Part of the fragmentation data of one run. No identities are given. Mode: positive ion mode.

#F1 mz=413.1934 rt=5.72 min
82.0410 (26), 119.0859 (93), 123.0844 (25), 135.0790 (38), 135.1259 (24), 215.0301 (29), 229.0846 (100), 230.0884 (34), 287.0696 (45), 303.0644 (31), 309.0958 (29), 348.0241 (33), 389.1335 (24), 393.2098 (29), 401.1029 (23), 411.1023 (40), 411.2166 (34), 411.2583 (23)

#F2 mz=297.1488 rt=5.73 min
79.0542 (8), 93.0701 (26), 107.0852 (43), 135.1167 (84), 147.0437 (12), 163.0390 (100), 173.0602 (10), 175.0396 (73), 176.0410 (9), 187.0403 (18), 189.0552 (22), 199.0393 (29), 201.0547 (26), 213.0542 (24), 215.0678 (7), 255.1009 (9), 283.0881 (9), 297.1511 (50)

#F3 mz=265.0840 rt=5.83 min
85.0652 (11), 96.0896 (12), 104.0700 (15), 141.0217 (14), 155.0863 (11), 159.0407 (12), 174.0237 (15), 182.0428 (16), 187.0421 (12), 191.0315 (10), 200.0567 (12), 205.1239 (13), 243.1326 (11), 247.1756 (14), 250.0426 (18), 263.0854 (13), 263.1613 (22), 265.0873 (100)

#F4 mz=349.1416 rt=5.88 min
85.0658 (5), 100.0878 (4), 153.1283 (18), 163.0284 (8), 199.0388 (6), 262.0254 (7), 271.0584 (4), 277.0531 (5), 282.0746 (5), 285.1606 (6), 288.0136 (5), 305.2034 (4), 316.1552 (4), 323.0793 (4), 323.7596 (6), 325.0946 (5), 330.0733 (5), 349.1429 (100)

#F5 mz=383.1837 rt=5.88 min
173.0632 (4), 185.0216 (11), 215.0325 (5), 215.1028 (4), 217.0245 (4), 229.0851 (9), 243.1005 (6), 253.0733 (5), 257.0796 (14), 259.0953 (6), 289.9439 (4), 313.1460 (33), 314.1414 (6), 362.1028 (11), 371.1049 (11), 381.1225 (5), 381.2106 (6), 383.1857 (100)

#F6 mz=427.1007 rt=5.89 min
101.8836 (7), 107.0852 (7), 133.0641 (15), 178.0611 (8), 179.1134 (7), 197.0567 (8), 199.0642 (9), 203.0368 (7), 223.0480 (8), 229.0871 (16), 273.1477 (8), 285.0439 (7), 330.1028 (7), 357.1059 (9), 407.1854 (11), 407.8240 (9), 425.1776 (16), 427.1028 (100)

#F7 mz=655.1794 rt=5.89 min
163.1554 (3), 240.0287 (4), 251.0676 (17), 252.0697 (3), 323.1452 (4), 333.2084 (8), 335.2303 (3), 355.1494 (14), 384.6704 (3), 390.0957 (4), 395.1560 (3), 405.1090 (4), 405.1416 (6), 427.1008 (100), 428.1039 (21), 429.1097 (5), 498.0960 (3)

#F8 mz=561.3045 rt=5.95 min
163.1477 (4), 171.0990 (3), 191.0341 (3), 231.0994 (3), 245.1270 (3), 269.0865 (3), 272.0493 (3), 316.2849 (4), 323.1402 (11), 324.1515 (4), 334.1310 (4), 367.2473 (20), 368.2513 (14), 389.1308 (3), 391.0274 (3), 445.0948 (5), 481.0990 (6), 561.3046 (100)

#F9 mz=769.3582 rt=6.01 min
355.1532 (25), 356.1579 (4), 437.1951 (100), 438.1975 (30)

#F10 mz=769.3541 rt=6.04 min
355.1518 (20), 356.1572 (3), 437.1933 (100), 438.1965 (29), 439.1972 (5)

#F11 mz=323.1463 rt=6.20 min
117.0732 (2), 127.0762 (2), 128.0647 (2), 156.0886 (2), 181.0822 (1), 200.1805 (1), 202.9960 (1), 221.1570 (1), 241.0485 (4), 271.0968 (1), 272.0678 (3), 281.0766 (22), 281.9957 (2), 282.0847 (5), 283.0933 (2), 297.1039 (1), 299.0785 (3), 323.1465 (100)

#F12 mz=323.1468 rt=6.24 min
139.0059 (1), 155.0841 (2), 185.0666 (1), 195.0540 (1), 213.0498 (1), 217.0874 (1), 239.0707 (2), 246.0784 (1), 261.0087 (1), 272.0677 (1), 276.2344 (1), 279.1650 (1), 281.0784 (15), 282.0827 (1), 292.1564 (1), 297.1116 (1), 299.0876 (3), 323.1466 (100)

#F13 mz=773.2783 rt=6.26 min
263.0512 (2), 292.0725 (8), 293.0666 (3), 333.0578 (8), 334.0641 (4), 411.0685 (3), 441.1143 (16), 442.1216 (3), 473.1895 (2), 543.1318 (3), 558.1525 (4), 559.1645 (5), 560.1782 (3), 621.1578 (3), 711.2881 (7), 712.2847 (3), 771.2668 (2), 773.2790 (100)

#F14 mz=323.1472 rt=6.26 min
151.1116 (1), 155.9732 (1), 185.0600 (1), 195.1225 (1), 201.0490 (1), 202.8100 (1), 226.0648 (2), 239.0704 (1), 255.0620 (1), 267.0738 (3), 281.0771 (13), 282.0846 (2), 283.0852 (2), 290.0858 (2), 299.0896 (2), 315.1065 (2), 321.3418 (1), 323.1469 (100)

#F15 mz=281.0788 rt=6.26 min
83.0850 (12), 93.0688 (6), 99.0438 (10), 109.0997 (9), 154.1321 (9), 161.1302 (8), 185.0559 (7), 212.0758 (5), 213.0546 (4), 267.0804 (8), 267.8080 (15), 281.0800 (100)

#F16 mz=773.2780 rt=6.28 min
136.1252 (6), 236.0754 (6), 292.0715 (5), 333.0541 (12), 335.1198 (8), 441.1093 (9), 453.7005 (6), 467.1355 (6), 473.1882 (6), 496.1198 (7), 543.1354 (7), 558.1450 (9), 559.1672 (6), 561.1624 (7), 604.1238 (5), 711.2805 (17), 712.2800 (8), 773.2747 (100)

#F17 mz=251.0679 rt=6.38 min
87.0790 (7), 120.0900 (2), 120.1610 (2), 125.0612 (5), 137.0552 (4), 153.1249 (3), 159.0364 (3), 166.0956 (4), 181.1082 (4), 191.1465 (10), 195.0627 (5), 207.1465 (3), 218.1077 (4), 225.1847 (2), 229.0882 (7), 233.2100 (4), 251.0685 (100)

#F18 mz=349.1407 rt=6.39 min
91.0472 (7), 107.0831 (6), 131.0018 (6), 169.9735 (6), 173.0579 (7), 175.0284 (6), 201.0077 (4), 210.0277 (5), 230.0559 (4), 238.1625 (4), 289.0680 (6), 293.1332 (4), 308.9124 (5), 324.1046 (5), 325.1104 (7), 330.1737 (5), 343.2433 (7), 349.1439 (100)

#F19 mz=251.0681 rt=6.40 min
89.0603 (3), 112.0471 (3), 120.0441 (4), 123.0420 (3), 131.0485 (3), 187.0517 (5), 187.1123 (3), 195.0611 (5), 203.1092 (4), 205.1543 (3), 229.1040 (4), 239.0682 (3), 248.0860 (3), 251.0693 (100)

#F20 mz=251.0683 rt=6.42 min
128.0592 (5), 172.0574 (4), 183.0656 (5), 195.0453 (4), 195.0697 (7), 196.0771 (4), 203.9673 (2), 205.1286 (4), 205.7923 (2), 206.9712 (4), 210.8526 (3), 219.2641 (5), 235.0520 (4), 239.0872 (5), 239.9335 (4), 245.1174 (3), 249.0378 (3), 251.0705 (100)

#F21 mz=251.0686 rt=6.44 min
121.0252 (4), 123.0441 (3), 129.0735 (4), 139.1140 (5), 149.0217 (2), 166.0897 (10), 179.0665 (2), 187.0317 (3), 191.1373 (3), 195.0614 (2), 196.0691 (4), 201.0489 (3), 212.0745 (4), 233.0270 (4), 233.1489 (4), 235.1999 (4), 237.0806 (4), 251.0693 (100)

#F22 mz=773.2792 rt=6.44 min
135.1170 (3), 153.1267 (4), 185.0199 (7), 337.1407 (4), 389.0888 (3), 411.0678 (9), 419.1326 (5), 420.1369 (5), 427.0930 (2), 440.1064 (4), 441.1155 (26), 442.1204 (4), 459.1270 (2), 620.1560 (5), 621.1558 (6), 743.2319 (6), 744.2404 (2), 773.2782 (100)

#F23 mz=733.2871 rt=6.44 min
93.0690 (13), 135.1174 (38), 136.1200 (5), 151.0746 (9), 165.0545 (6), 328.0594 (5), 361.0935 (13), 386.1010 (5), 389.0866 (38), 390.0908 (11), 404.1164 (12), 419.1356 (100), 420.1372 (22), 489.1224 (5), 504.1396 (6), 535.1631 (6), 563.1581 (7), 669.2868 (5)

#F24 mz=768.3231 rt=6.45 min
107.0856 (11), 135.1147 (22), 153.1281 (66), 185.0234 (16), 337.1394 (11), 361.0976 (15), 389.0866 (45), 390.0903 (16), 404.1119 (18), 411.0676 (15), 419.1344 (100), 420.1394 (21), 426.0935 (12), 441.1174 (69), 442.1223 (9), 620.1470 (9), 621.1612 (23), 743.2340 (11)

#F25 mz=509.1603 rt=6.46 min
173.0249 (9), 177.0486 (5), 229.0488 (7), 251.0676 (53), 252.0735 (14), 261.0689 (6), 265.0861 (28), 269.0833 (13), 270.0802 (7), 276.0416 (6), 281.0805 (100), 282.0837 (14), 295.1512 (6), 299.0881 (21), 335.2573 (45), 336.2640 (12), 351.2428 (5), 509.1649 (9)

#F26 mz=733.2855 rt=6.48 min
107.0866 (11), 135.1171 (55), 151.0783 (13), 163.0374 (12), 281.0792 (18), 309.0886 (11), 371.0762 (12), 389.0826 (30), 401.1180 (11), 404.1116 (12), 419.1340 (100), 420.1366 (31), 473.1624 (12), 489.1139 (12), 504.1428 (14), 535.1587 (19), 665.2545 (12), 716.1534 (11)

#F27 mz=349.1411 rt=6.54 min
99.9752 (7), 178.0572 (7), 207.0307 (8), 218.9905 (7), 224.0536 (10), 226.7894 (6), 244.0509 (11), 249.0483 (7), 259.0986 (9), 291.1090 (9), 309.0985 (7), 315.0331 (6), 315.1104 (9), 325.1200 (9), 330.0310 (6), 335.2805 (11), 347.2131 (9), 349.1406 (100)

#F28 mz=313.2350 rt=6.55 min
81.0716 (3), 93.0675 (2), 107.0836 (5), 133.0277 (2), 149.0571 (2), 163.0405 (15), 175.0377 (2), 197.9716 (2), 232.9315 (2), 237.0775 (3), 243.0590 (4), 251.1940 (2), 277.0672 (3), 290.0094 (2), 301.1302 (2), 303.0870 (2), 306.9438 (2), 313.2376 (100)

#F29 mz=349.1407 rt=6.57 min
84.9601 (6), 111.0815 (6), 133.0635 (6), 137.0563 (7), 168.0479 (6), 174.0465 (11), 175.0439 (7), 183.0610 (7), 195.0703 (7), 195.1174 (6), 219.0626 (8), 224.9784 (6), 255.2291 (7), 259.0874 (7), 321.2249 (6), 346.2614 (11), 347.1930 (6), 349.1414 (100)

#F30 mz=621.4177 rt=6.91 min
265.0008 (1), 277.1397 (1), 299.9872 (1), 313.2400 (1), 317.1768 (1), 363.2147 (1), 391.1752 (6), 391.6812 (1), 391.7140 (1), 398.1893 (1), 411.1407 (1), 415.9777 (1), 465.2269 (1), 553.2746 (1), 618.4701 (1), 619.2462 (1), 619.3128 (1), 621.4175 (100)

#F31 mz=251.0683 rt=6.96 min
93.0708 (4), 113.0593 (5), 121.1021 (4), 136.1168 (4), 147.1182 (5), 170.0160 (5), 177.0549 (11), 178.0614 (3), 179.0712 (4), 195.0638 (9), 199.1451 (5), 205.0970 (4), 223.0125 (4), 233.1204 (4), 241.0170 (5), 247.0576 (3), 249.1077 (4), 251.0672 (100)

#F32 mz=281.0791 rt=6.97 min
104.0979 (9), 107.0834 (9), 123.1193 (12), 136.9320 (8), 176.0516 (11), 178.9980 (4), 184.0716 (10), 188.0651 (10), 199.1456 (9), 205.0273 (8), 220.0428 (13), 244.9377 (10), 251.1064 (12), 258.0819 (12), 265.2579 (7), 275.0675 (4), 281.0794 (100)

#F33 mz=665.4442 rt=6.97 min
89.0607 (1), 95.0845 (1), 123.0416 (2), 243.1727 (1), 244.1279 (1), 259.0817 (1), 307.1575 (2), 331.2271 (1), 337.1449 (2), 345.2361 (1), 346.2373 (1), 407.1617 (1), 411.0670 (1), 440.1333 (1), 441.1171 (2), 641.0794 (1), 662.4963 (2), 665.4437 (100)

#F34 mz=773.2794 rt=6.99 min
185.0175 (8), 229.0819 (6), 259.1013 (5), 292.0737 (8), 315.0595 (5), 337.1389 (15), 371.0981 (5), 372.0707 (7), 411.0695 (13), 441.1152 (33), 442.1176 (19), 473.1949 (6), 491.2057 (7), 547.2336 (9), 621.1578 (6), 709.4604 (5), 713.2886 (5), 773.2798 (100)

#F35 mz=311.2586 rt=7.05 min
83.0831 (4), 91.0564 (5), 95.0863 (5), 97.0987 (6), 111.1179 (6), 135.1186 (5), 163.0757 (3), 201.0513 (6), 217.0717 (4), 237.2289 (8), 251.0710 (6), 257.0705 (4), 266.0723 (5), 275.0725 (7), 289.0923 (4), 309.1401 (4), 309.1899 (4), 311.2599 (100)

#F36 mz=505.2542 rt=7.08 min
130.0519 (8), 184.0728 (8), 195.0027 (100), 200.9840 (9), 229.0854 (7), 243.1012 (9), 251.0688 (16), 259.0966 (23), 260.1090 (7), 265.0842 (20), 281.0782 (64), 287.0729 (7), 299.0895 (11), 311.2602 (17), 371.1154 (7), 439.0001 (7), 503.3273 (18), 505.2569 (79)

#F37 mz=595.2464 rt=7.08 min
121.1049 (13), 136.9909 (12), 140.9874 (11), 143.0027 (12), 161.0968 (14), 165.0940 (20), 185.0978 (12), 195.1196 (13), 264.9677 (24), 269.2077 (15), 282.9792 (17), 300.9953 (14), 313.2055 (15), 339.2876 (16), 349.1404 (12), 375.0290 (14), 593.3752 (13), 595.2455 (100)

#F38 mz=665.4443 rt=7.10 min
93.0534 (2), 120.0908 (2), 127.0364 (5), 145.0482 (3), 185.0211 (2), 230.0910 (3), 263.2444 (2), 337.1364 (3), 339.2900 (9), 345.2431 (6), 346.2468 (4), 355.1625 (2), 411.1046 (3), 441.1349 (3), 483.3408 (3), 643.2558 (3), 663.4008 (12), 665.4455 (100)

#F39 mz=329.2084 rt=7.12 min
155.0876 (8), 203.0311 (10), 213.0553 (7), 225.0509 (7), 239.0694 (24), 241.0475 (7), 242.0613 (9), 253.0882 (10), 255.0627 (10), 256.0703 (9), 259.0989 (13), 271.0964 (23), 272.0986 (17), 285.1099 (9), 297.1129 (14), 327.1600 (100), 327.2509 (77), 329.2057 (39)

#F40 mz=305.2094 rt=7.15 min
119.0869 (7), 131.0886 (6), 137.0635 (7), 151.0734 (7), 151.0962 (9), 187.0351 (10), 200.0484 (8), 247.0696 (6), 266.0655 (7), 267.0938 (11), 275.1170 (6), 281.0772 (15), 282.0701 (6), 289.0399 (7), 290.0831 (15), 294.7547 (7), 303.1955 (9), 305.2074 (100)

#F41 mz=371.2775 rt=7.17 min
121.1031 (3), 128.0609 (4), 129.0612 (5), 141.0749 (3), 183.0320 (3), 185.1365 (5), 189.0554 (4), 203.0579 (3), 206.1817 (3), 223.0461 (4), 228.7592 (3), 237.1230 (4), 284.1193 (3), 286.0848 (3), 315.2107 (3), 327.1620 (3), 359.6538 (3), 371.2774 (100)

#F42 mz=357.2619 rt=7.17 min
82.0228 (7), 87.0441 (6), 96.0878 (7), 135.1162 (6), 139.0539 (9), 151.1150 (6), 189.0014 (8), 203.0344 (10), 233.0639 (7), 243.1455 (6), 255.2514 (8), 263.2304 (8), 264.8081 (6), 266.1229 (13), 277.1155 (9), 299.1606 (6), 309.6631 (7), 357.2627 (100)

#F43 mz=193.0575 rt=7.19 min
82.0221 (30), 89.9624 (23), 94.0764 (28), 100.0243 (30), 102.9709 (26), 121.1072 (53), 134.0208 (61), 135.0441 (77), 143.0258 (29), 152.0344 (36), 153.0654 (23), 161.0362 (100), 162.1077 (26), 170.0398 (45), 177.0821 (24), 179.0495 (68), 182.0457 (26), 185.0548 (32)

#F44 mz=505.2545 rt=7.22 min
81.0697 (9), 136.9273 (6), 176.9932 (11), 195.0030 (77), 195.9999 (6), 229.0814 (6), 251.0692 (12), 259.0985 (15), 265.0864 (6), 281.0790 (31), 311.2587 (8), 313.2712 (35), 391.1185 (9), 413.2128 (6), 479.2183 (6), 488.2433 (6), 503.3562 (88), 505.2569 (100)

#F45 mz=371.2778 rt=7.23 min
109.0693 (3), 211.0762 (2), 228.0648 (2), 257.0708 (2), 258.0711 (4), 265.0748 (2), 268.0692 (2), 269.9948 (2), 272.0543 (3), 286.0710 (7), 287.0737 (4), 310.0703 (5), 331.1362 (2), 354.1256 (2), 357.1010 (2), 366.8318 (2), 369.1259 (3), 371.2790 (100)

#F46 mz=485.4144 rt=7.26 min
81.0903 (5), 95.1105 (8), 109.1289 (4), 149.0358 (50), 313.3557 (66), 314.3599 (13), 335.3457 (22), 357.3340 (6), 483.3752 (100)

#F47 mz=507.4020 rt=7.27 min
171.0229 (18), 195.0527 (49), 199.0799 (7), 227.0624 (11), 245.0802 (13), 251.1331 (23), 263.0968 (10), 278.2176 (7), 281.1538 (43), 313.3566 (20), 314.3555 (8), 319.2762 (7), 335.3450 (22), 336.3481 (11), 378.2731 (7), 504.4875 (13), 505.3615 (100), 507.4016 (52)

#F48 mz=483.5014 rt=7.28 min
81.1127 (3), 93.1180 (2), 107.1429 (2), 149.0756 (36), 150.0796 (1), 167.0976 (3), 223.1506 (1), 259.2301 (1), 317.3462 (1), 357.4274 (4), 375.4444 (1), 471.4275 (2), 483.5016 (100)

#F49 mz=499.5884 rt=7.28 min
85.0726 (11), 91.0862 (12), 97.0789 (6), 127.1059 (9), 145.1255 (7), 165.0456 (12), 183.0695 (9), 184.1686 (51), 201.0890 (9), 201.1828 (7), 239.1243 (6), 317.3439 (17), 335.3621 (22), 471.4254 (17), 481.5701 (8), 496.5992 (30), 497.6028 (22), 499.5895 (100)

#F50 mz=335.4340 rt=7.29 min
79.0960 (21), 81.1119 (100), 82.1170 (5), 83.0919 (4), 91.1014 (11), 93.1179 (37), 94.1243 (9), 105.1254 (7), 107.1413 (33), 117.1307 (5), 119.1472 (22), 131.1514 (16), 133.1693 (10), 145.1810 (7), 147.1940 (16), 159.2013 (8), 173.2235 (11), 191.2444 (5)

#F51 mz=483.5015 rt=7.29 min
79.0964 (2), 81.1119 (4), 93.1179 (2), 121.1648 (2), 149.0755 (33), 167.0955 (3), 223.1517 (1), 317.3437 (2), 335.3624 (1), 357.4278 (5), 375.4486 (1), 483.5028 (100)

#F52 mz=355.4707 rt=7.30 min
79.0960 (48), 81.1107 (37), 85.1091 (43), 91.1001 (37), 93.1179 (88), 97.1135 (48), 107.1406 (99), 113.1534 (57), 119.1465 (47), 121.1630 (88), 133.1715 (48), 147.1903 (100), 169.2149 (37), 243.1719 (31), 250.2387 (34), 289.0793 (41), 337.4105 (37), 349.2422 (83)

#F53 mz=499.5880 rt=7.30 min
85.0718 (27), 91.0858 (18), 118.9818 (25), 137.0030 (29), 165.0468 (45), 183.0702 (32), 184.1708 (53), 201.0895 (35), 219.1100 (18), 259.2318 (16), 317.3442 (58), 335.3658 (32), 425.4063 (19), 471.4303 (30), 481.4602 (15), 496.6013 (35), 497.6056 (22), 499.5863 (100)

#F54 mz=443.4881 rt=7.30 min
99.0336 (9), 129.1230 (3), 155.0914 (49), 182.9957 (3), 183.1380 (100), 184.1386 (6), 441.3559 (4), 441.4777 (4)

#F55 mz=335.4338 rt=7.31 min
79.0956 (45), 81.1123 (100), 82.1141 (6), 91.1007 (16), 93.1179 (77), 95.0982 (10), 99.1337 (15), 105.1251 (34), 107.1418 (32), 108.1450 (10), 110.1251 (7), 119.1469 (15), 121.1642 (59), 125.1633 (7), 131.1538 (24), 133.1710 (40), 145.1735 (9), 223.2850 (9)

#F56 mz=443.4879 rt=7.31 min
93.1183 (5), 99.0355 (21), 155.0915 (49), 159.1964 (4), 173.1087 (4), 183.1387 (100), 184.1459 (3), 441.4403 (3), 441.4953 (7)

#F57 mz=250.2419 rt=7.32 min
79.0947 (13), 81.1118 (27), 93.1185 (10), 107.1420 (10), 118.9822 (79), 121.1642 (9), 137.0041 (100), 147.1935 (9), 155.0219 (30), 165.0490 (24), 173.0434 (25), 183.0677 (52), 193.0591 (14), 201.0879 (44), 219.1094 (37), 229.1022 (14), 237.1280 (9), 239.1237 (21)

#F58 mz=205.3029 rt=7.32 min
80.9383 (39), 81.1125 (100), 90.9561 (27), 93.1233 (35), 95.1337 (91), 107.1430 (62), 108.1456 (40), 115.1020 (29), 117.1172 (34), 121.1115 (41), 121.1407 (37), 133.1727 (37), 134.0953 (28), 134.1762 (38), 137.0799 (38), 163.1471 (35), 179.1717 (45), 184.1723 (32)

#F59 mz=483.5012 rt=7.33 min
79.0964 (3), 81.1123 (3), 93.1172 (1), 107.1398 (1), 119.1467 (1), 121.1646 (1), 133.1698 (1), 149.0759 (37), 167.0955 (2), 251.2009 (1), 317.3445 (2), 335.3630 (1), 357.4251 (3), 483.5009 (100)

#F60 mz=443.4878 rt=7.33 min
99.0358 (33), 99.1296 (4), 131.1535 (5), 133.1331 (6), 145.1791 (5), 155.0930 (47), 156.0958 (4), 183.1374 (100), 184.1424 (4), 196.2112 (5), 403.3883 (4), 411.2844 (3), 441.3495 (10), 441.4229 (6), 441.4795 (5), 443.4893 (11)

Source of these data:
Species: Citrus sinensis
Instrument: maXis 4G
Preparation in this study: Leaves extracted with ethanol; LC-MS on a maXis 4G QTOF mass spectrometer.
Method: maXis 4G LC-MS
Extract: ethanol
Material: leaf
Data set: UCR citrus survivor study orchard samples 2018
